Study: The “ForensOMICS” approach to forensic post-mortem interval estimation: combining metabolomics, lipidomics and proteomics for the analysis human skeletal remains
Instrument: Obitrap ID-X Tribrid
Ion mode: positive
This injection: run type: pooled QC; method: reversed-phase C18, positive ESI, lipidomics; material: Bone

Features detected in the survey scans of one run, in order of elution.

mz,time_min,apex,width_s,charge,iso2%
508.3708,3.34,4.8e5,10,-,-
582.5470,3.37,1.9e6,6,1,-
997.7010,3.37,1.6e6,6,1,-
632.4880,3.37,1.2e6,5,1,-
994.7535,3.37,1.1e6,8,1,-
568.4797,3.37,9.8e5,6,1,-
368.3176,3.37,8.0e5,5,1,-
660.5428,3.37,7.8e5,10,-,-
714.5164,3.37,6.4e5,6,1,-
661.5462,3.37,5.9e5,6,-,-
559.5210,3.37,5.4e5,5,-,-
532.3898,3.37,5.4e5,5,-,-
637.1161,3.37,4.9e5,5,-,-
502.4120,3.38,7.2e5,9,1,-
507.3674,3.39,1.2e6,8,-,-
688.5726,3.39,9.1e5,6,1,-
677.5232,3.39,6.1e5,5,1,-
627.4382,3.39,5.4e5,4,-,-
467.3751,3.39,5.1e5,5,-,-
496.8777,3.39,5.1e5,4,-,-
654.5317,3.39,4.9e5,5,-,-
592.4950,3.40,1.3e6,10,1,-
530.4428,3.41,1.3e6,8,1,-
539.3857,3.41,9.7e5,3,-,-
568.7360,3.41,8.6e5,4,-,-
549.4533,3.41,6.4e5,14,-,-
469.3624,3.41,6.3e5,4,-,-
636.5210,3.41,5.4e5,10,-,-
611.0547,3.41,5.0e5,4,-,-
687.5614,3.44,6.5e5,12,-,-
533.3830,3.46,1.3e6,9,-,-
524.4536,3.46,6.8e5,5,-,-
655.5635,3.46,6.1e5,10,-,-
710.5812,3.46,5.2e5,3,-,-
394.3332,3.46,5.0e5,6,-,-
556.4586,3.46,2.0e6,7,1,9
714.5893,3.46,1.8e6,7,1,14
638.5369,3.46,1.7e6,10,1,-
686.5582,3.46,1.6e6,12,-,-
612.5207,3.46,1.4e6,8,1,-
610.5055,3.46,1.3e6,13,1,-
528.4277,3.46,9.8e5,8,1,-
686.5215,3.46,6.7e5,11,-,-
865.5983,3.46,6.5e5,4,-,-
712.5739,3.46,6.3e5,6,1,-
597.7527,3.46,5.0e5,9,-,-
906.7013,3.50,7.0e5,6,-,-
445.1217,3.54,2.2e6,5,1,-
513.3886,3.54,1.5e6,18,2,-
548.7292,3.54,1.4e6,14,-,-
822.0738,3.54,1.2e6,8,-,-
550.2367,3.54,1.0e6,2,-,-
621.7716,3.54,9.9e5,2,3,-
563.7386,3.54,9.6e5,6,-,-
575.4683,3.54,9.6e5,6,-,-
607.0964,3.54,9.3e5,16,-,-
736.5967,3.54,9.1e5,3,1,-
568.4020,3.54,8.7e5,6,-,-
534.3876,3.54,8.4e5,17,-,-
524.7102,3.54,7.1e5,14,-,-
461.3652,3.54,7.0e5,7,2,-
491.8775,3.54,7.0e5,6,-,-
554.0606,3.54,6.9e5,16,3,-
522.2056,3.54,6.6e5,5,-,-
636.7819,3.54,6.4e5,10,-,-
616.9613,3.54,6.1e5,5,-,-
526.3962,3.54,5.6e5,2,-,-
537.6781,3.54,5.5e5,10,-,-
690.9982,3.54,5.4e5,16,-,-
643.9095,3.54,4.8e5,7,-,-
830.6357,3.57,7.3e5,7,1,-
583.4118,3.57,6.7e5,26,-,-
558.4180,3.57,6.3e5,17,-,-
509.7003,3.59,5.1e5,4,3,-
607.7654,3.59,5.0e5,14,-,-
601.9427,3.60,2.1e6,26,1,-
563.0699,3.60,1.2e6,18,1,-
577.7454,3.60,1.1e6,25,-,-
535.9034,3.60,1.0e6,24,-,-
422.3858,3.60,8.2e5,5,-,-
378.3597,3.60,7.9e5,2,-,-
452.3963,3.60,7.5e5,10,-,-
510.4377,3.60,7.1e5,2,-,-
466.4117,3.60,6.8e5,2,-,-
408.3701,3.60,6.7e5,2,-,-
540.4484,3.60,6.0e5,3,-,-
583.0770,3.60,6.0e5,12,-,-
519.3782,3.60,5.7e5,13,3,-
651.1229,3.60,5.6e5,18,3,-
480.4276,3.60,5.2e5,7,-,-
592.4212,3.61,9.8e5,19,3,-
563.4043,3.65,1.7e6,3,-,-
700.5369,3.65,1.4e6,6,1,-
607.4308,3.65,1.3e6,3,-,-
534.0538,3.65,1.1e6,8,-,-
705.0137,3.65,9.5e5,7,-,-
580.4302,3.65,9.0e5,3,-,-
519.0438,3.65,8.7e5,4,-,-
553.7264,3.65,8.5e5,6,-,-
672.5047,3.65,8.4e5,6,-,-
856.6514,3.65,8.0e5,8,-,-
1169.8549,3.65,7.2e5,2,-,-
793.0660,3.65,7.1e5,7,-,-
627.1030,3.65,6.7e5,3,-,-
1140.8210,3.65,6.4e5,2,-,-
726.5543,3.65,6.1e5,8,1,-
669.5507,3.65,4.8e5,7,-,-
584.4745,3.65,4.8e5,6,-,-
602.4441,3.65,9.0e5,13,-,-
533.7194,3.70,1.1e6,25,-,-
800.5624,3.71,6.8e5,7,-,-
436.3436,3.72,1.5e6,3,1,-
391.2861,3.72,1.0e6,5,1,-
668.5474,3.72,8.3e5,8,-,-
413.2679,3.72,7.0e5,5,-,-
420.4062,3.72,5.6e5,4,-,-
962.6729,3.73,1.1e6,3,1,-
375.3486,3.73,7.5e5,5,1,-
508.6616,3.73,5.9e5,3,-,-
552.3535,3.73,5.0e5,4,-,-
638.5368,3.74,1.4e6,3,1,-
612.5208,3.74,1.3e6,4,1,-
934.6414,3.75,1.9e6,4,1,20
698.5216,3.75,7.6e5,10,1,-
774.5648,3.75,5.6e5,3,1,-
549.4529,3.76,1.9e6,7,1,10
939.5973,3.76,1.2e6,4,1,-
777.5743,3.76,1.1e6,4,-,-
531.3884,3.76,1.1e6,3,-,-
1085.7546,3.76,7.4e5,4,-,-
517.3731,3.76,7.4e5,5,-,-
1129.7815,3.76,7.2e5,3,-,-
1041.7277,3.76,6.8e5,2,1,-
854.6366,3.76,5.9e5,4,1,-
381.2995,3.76,5.9e5,3,-,-
666.5314,3.76,5.8e5,13,-,-
923.7485,3.76,5.1e5,2,-,-
487.3624,3.77,1.2e6,3,-,-
443.3366,3.77,1.2e6,3,-,-
473.3467,3.77,7.3e5,7,-,-
429.3203,3.77,7.0e5,3,-,-
663.4668,3.77,6.2e5,3,1,-
393.2116,3.77,6.0e5,7,-,-
1173.8066,3.77,5.2e5,4,1,-
584.4898,3.78,1.0e6,13,-,-
360.3256,3.78,9.0e5,3,-,-
610.2460,3.78,7.3e5,6,-,-
716.9632,3.78,6.9e5,3,-,-
738.9765,3.78,6.8e5,2,-,-
371.3173,3.82,1.5e6,6,1,-
429.3205,3.82,9.4e5,3,-,-
619.4407,3.82,8.6e5,8,-,-
575.4149,3.82,8.5e5,7,1,-
360.3253,3.82,8.4e5,3,-,-
397.3308,3.82,8.2e5,3,-,-
831.5603,3.82,7.1e5,3,1,-
416.3752,3.82,6.8e5,3,-,-
643.4565,3.82,6.5e5,4,1,-
512.3730,3.82,6.2e5,2,-,-
385.2946,3.82,6.2e5,4,-,-
418.3467,3.82,6.2e5,4,-,-
648.4487,3.82,6.0e5,3,-,-
605.4207,3.82,5.7e5,3,-,-
637.4430,3.83,2.4e6,3,1,-
1003.7435,3.83,2.3e6,4,1,22
611.4279,3.83,2.2e6,3,1,-
393.2996,3.83,2.1e6,3,1,-
977.7281,3.83,2.1e6,3,1,17
858.1024,3.83,1.7e6,6,1,-
843.5903,3.83,1.6e6,6,1,-
708.4652,3.83,1.6e6,2,2,-
443.3361,3.83,1.6e6,3,-,-
730.4786,3.83,1.6e6,3,2,-
597.4504,3.83,1.5e6,5,1,22
817.5806,3.83,1.5e6,4,1,-
613.4450,3.83,1.5e6,4,-,-
664.4388,3.83,1.5e6,2,2,-
673.4994,3.83,1.5e6,3,1,-
686.4522,3.83,1.5e6,2,2,-
399.3101,3.83,1.5e6,2,-,-
845.6127,3.83,1.5e6,5,1,-
815.5666,3.83,1.4e6,4,1,-
879.6137,3.83,1.4e6,6,2,-
639.4602,3.83,1.4e6,3,1,-
487.3626,3.83,1.4e6,3,-,-
861.6070,3.83,1.4e6,4,1,-
647.4873,3.83,1.4e6,3,1,28
642.4256,3.83,1.3e6,2,2,-
650.4226,3.83,1.3e6,3,2,-
774.5049,3.83,1.3e6,2,2,-
752.4908,3.83,1.2e6,3,2,-
620.4121,3.83,1.2e6,3,-,-
1080.7997,3.83,1.2e6,6,-,-
669.4723,3.83,1.2e6,3,-,-
859.5919,3.83,1.2e6,5,1,-
901.6276,3.83,1.1e6,6,1,-
694.4484,3.83,1.1e6,6,2,-
614.4474,3.83,1.1e6,5,-,-
716.4610,3.83,1.1e6,3,2,-
631.4562,3.83,1.0e6,3,1,-
672.4356,3.83,1.0e6,3,2,-
691.5131,3.83,1.0e6,4,1,-
531.3886,3.83,1.0e6,2,-,-
661.9612,3.83,1.0e6,3,2,-
796.5164,3.83,1.0e6,2,2,-
738.4746,3.83,9.6e5,2,2,-
818.5312,3.83,9.4e5,3,2,-
703.4774,3.83,9.2e5,3,1,-
705.9872,3.83,9.2e5,6,2,-
616.4920,3.83,9.0e5,5,-,-
887.6165,3.83,8.8e5,4,2,-
628.4090,3.83,8.5e5,4,2,-
455.3726,3.83,8.3e5,5,-,-
975.7133,3.83,8.3e5,3,1,-
728.0008,3.83,8.2e5,2,2,-
833.5763,3.83,8.2e5,3,1,-
1001.7275,3.83,8.2e5,3,1,-
997.6978,3.83,8.1e5,3,1,-
1019.7373,3.83,7.8e5,4,1,-
733.5489,3.83,7.7e5,3,-,-
1037.7771,3.83,7.6e5,6,-,-
923.6408,3.83,7.6e5,5,2,-
750.0133,3.83,7.4e5,3,2,-
1140.8209,3.83,7.3e5,6,-,-
598.3991,3.83,7.3e5,3,2,-
691.4768,3.83,7.2e5,3,2,-
639.9479,3.83,7.2e5,5,-,-
603.4620,3.83,7.1e5,3,1,-
782.4993,3.83,7.1e5,3,2,-
865.5977,3.83,7.1e5,5,1,-
657.4712,3.83,7.1e5,4,-,-
683.9742,3.83,7.0e5,5,2,-
840.5423,3.83,7.0e5,4,2,-
772.0261,3.83,6.9e5,3,-,-
789.5502,3.83,6.9e5,3,1,-
953.6727,3.83,6.6e5,3,-,-
705.5284,3.83,6.6e5,4,1,-
814.6411,3.83,6.6e5,7,1,-
945.6555,3.83,6.5e5,6,1,-
969.6680,3.83,6.5e5,3,-,-
1017.7223,3.83,6.5e5,5,1,-
760.4874,3.83,6.4e5,3,2,-
804.5143,3.83,6.3e5,2,-,-
1013.6935,3.83,6.2e5,3,1,-
441.2994,3.83,6.1e5,3,-,-
991.7076,3.83,6.1e5,5,-,-
1041.7272,3.83,6.1e5,4,-,-
1169.8551,3.83,6.0e5,6,-,-
965.7171,3.83,5.9e5,6,-,-
862.5580,3.83,5.9e5,3,-,-
655.4554,3.83,5.8e5,5,-,-
606.3968,3.83,5.8e5,3,-,-
658.4760,3.83,5.8e5,6,-,-
796.5499,3.83,5.8e5,3,-,-
999.7123,3.83,5.7e5,5,1,-
841.5803,3.83,5.6e5,6,1,-
838.5644,3.83,5.4e5,5,-,-
794.0391,3.83,5.3e5,4,2,-
827.0285,3.83,5.0e5,3,-,-
1033.7136,3.83,5.0e5,8,-,-
989.6867,3.83,4.9e5,5,1,-
839.5677,3.83,4.9e5,4,-,-
812.6253,3.83,4.8e5,15,-,-
636.2620,3.84,1.6e6,5,1,-
551.3936,3.84,1.5e6,5,1,-
822.5739,3.84,6.1e5,6,-,-
816.0528,3.84,5.7e5,4,-,-
621.5069,3.84,5.6e5,3,-,-
775.9882,3.84,5.2e5,8,-,-
595.9218,3.84,5.0e5,4,-,-
798.5642,3.84,5.0e5,5,-,-
592.4616,3.87,1.2e6,5,-,-
619.4894,3.87,1.1e6,13,-,-
665.5228,3.87,6.8e5,6,-,-
557.4572,3.87,6.3e5,10,-,-
396.2337,3.87,5.9e5,5,-,-
450.4169,3.87,5.4e5,6,-,-
367.3376,3.87,4.9e5,9,-,-
672.5226,3.87,4.8e5,4,-,-
705.0140,3.88,7.7e5,2,-,-
427.2834,3.88,5.1e5,6,-,-
684.5636,3.92,1.7e6,7,1,-
823.6586,3.92,9.1e5,5,1,-
433.3902,3.92,7.2e5,7,-,-
430.2628,3.92,6.5e5,3,-,-
463.3795,3.92,5.8e5,2,-,-
1085.7562,3.96,4.9e5,5,-,-
991.6288,3.97,2.2e6,5,1,26
656.5111,3.97,1.0e6,9,1,-
473.3195,3.97,5.8e5,3,-,-
810.6102,3.97,5.1e5,15,1,-
487.3627,3.98,9.6e5,4,-,-
1036.6868,3.98,6.5e5,6,1,-
1039.6276,3.98,5.6e5,6,1,-
663.4665,3.98,5.5e5,4,-,-
517.3728,3.98,5.4e5,7,-,-
668.5476,3.99,5.3e5,10,1,-
639.4588,4.00,1.9e6,5,1,-
1017.6460,4.00,6.2e5,5,1,-
687.4823,4.03,6.1e5,8,1,-
838.6414,4.03,5.6e5,10,1,-
534.3720,4.04,1.3e6,4,1,-
636.4476,4.04,8.4e5,3,-,-
619.4408,4.04,8.1e5,5,-,-
709.4476,4.04,7.4e5,3,-,-
679.5388,4.04,2.3e6,6,1,-
690.4973,4.04,1.9e6,3,-,-
508.4588,4.04,1.8e6,3,1,-
1168.8528,4.04,1.8e6,3,1,25
1124.8259,4.04,1.7e6,3,1,25
531.3884,4.04,1.5e6,2,1,-
688.5223,4.04,1.4e6,3,-,-
790.5903,4.04,1.4e6,3,-,-
575.4144,4.04,1.3e6,3,1,-
703.7095,4.04,1.3e6,2,1,-
1052.7689,4.04,1.3e6,3,-,-
684.5418,4.04,1.2e6,3,-,-
993.7498,4.04,1.2e6,3,-,-
964.7151,4.04,1.1e6,3,-,-
489.3150,4.04,1.1e6,5,1,-
756.5361,4.04,1.1e6,3,2,-
1096.7951,4.04,1.1e6,3,1,-
905.6984,4.04,1.0e6,3,-,-
476.3083,4.04,9.9e5,3,-,-
840.6567,4.04,9.7e5,15,-,-
682.5278,4.04,9.6e5,6,1,-
788.6115,4.04,9.5e5,3,-,-
661.4666,4.04,9.4e5,15,-,-
800.5639,4.04,9.4e5,4,-,-
660.9879,4.04,9.3e5,3,-,-
513.4167,4.04,9.2e5,4,-,-
880.6163,4.04,9.2e5,3,-,-
645.4965,4.04,9.0e5,3,-,-
731.4612,4.04,8.6e5,8,2,-
703.5413,4.04,7.4e5,4,-,-
753.4735,4.04,7.3e5,3,2,-
878.6417,4.04,7.1e5,4,-,-
561.3989,4.04,6.9e5,5,-,-
837.0932,4.04,6.7e5,2,-,-
509.7007,4.04,6.6e5,5,-,-
1141.8241,4.04,6.4e5,5,-,-
701.5213,4.04,6.2e5,7,-,-
605.4252,4.04,6.2e5,3,-,-
924.6437,4.04,6.1e5,7,-,-
697.5701,4.04,5.9e5,6,-,-
620.4416,4.04,5.6e5,4,-,-
950.7291,4.04,5.4e5,9,-,-
488.3637,4.04,5.4e5,3,-,-
921.6920,4.04,5.3e5,10,-,-
582.0383,4.04,5.1e5,4,-,-
1010.7491,4.04,5.1e5,11,-,-
882.6677,4.04,5.1e5,3,1,-
932.1405,4.04,5.0e5,5,-,-
696.5675,4.08,1.1e6,6,-,-
553.7266,4.11,9.0e5,21,-,-
549.0637,4.11,8.8e5,2,-,-
520.3344,4.11,7.9e5,2,-,-
504.3640,4.11,6.6e5,2,-,-
612.7624,4.11,6.2e5,2,-,-
685.5451,4.11,5.7e5,2,-,-
723.5847,4.11,5.4e5,5,-,-
866.6000,4.11,5.1e5,3,-,-
658.5121,4.15,2.4e6,4,1,-
750.6120,4.15,2.2e6,2,1,-
596.5111,4.15,2.2e6,2,1,-
857.6007,4.15,2.0e6,2,2,-
556.4432,4.15,2.0e6,2,-,-
702.5378,4.15,1.9e6,2,-,-
712.5101,4.15,1.6e6,2,-,-
624.4573,4.15,1.5e6,2,-,-
710.5581,4.15,1.5e6,2,1,-
756.5360,4.15,1.5e6,2,-,-
644.4960,4.15,1.4e6,2,-,-
800.0608,4.15,1.4e6,5,1,-
572.4337,4.15,1.3e6,8,-,-
1036.7735,4.15,1.3e6,3,1,-
904.6945,4.15,1.3e6,3,-,-
746.5643,4.15,1.3e6,2,1,-
821.5721,4.15,1.2e6,2,2,-
860.6680,4.15,1.2e6,2,1,-
491.3758,4.15,1.2e6,5,-,-
513.8902,4.15,1.2e6,2,-,-
422.3858,4.15,1.1e6,2,-,-
902.1286,4.15,1.1e6,2,-,-
920.6891,4.15,1.1e6,2,1,-
550.4207,4.15,1.1e6,2,-,-
1124.8262,4.15,1.0e6,3,-,-
844.0868,4.15,1.0e6,5,-,-
688.5225,4.15,1.0e6,3,-,-
749.0402,4.15,1.0e6,5,-,-
727.0272,4.15,1.0e6,2,-,-
505.8929,4.15,9.9e5,11,2,-
466.4116,4.15,9.7e5,2,-,-
378.3596,4.15,9.6e5,2,-,-
566.5005,4.15,9.6e5,7,1,-
816.6426,4.15,9.5e5,2,-,-
540.4485,4.15,8.7e5,2,-,-
527.4364,4.15,8.6e5,2,-,-
1096.7948,4.15,8.5e5,2,-,-
964.7162,4.15,8.5e5,2,-,-
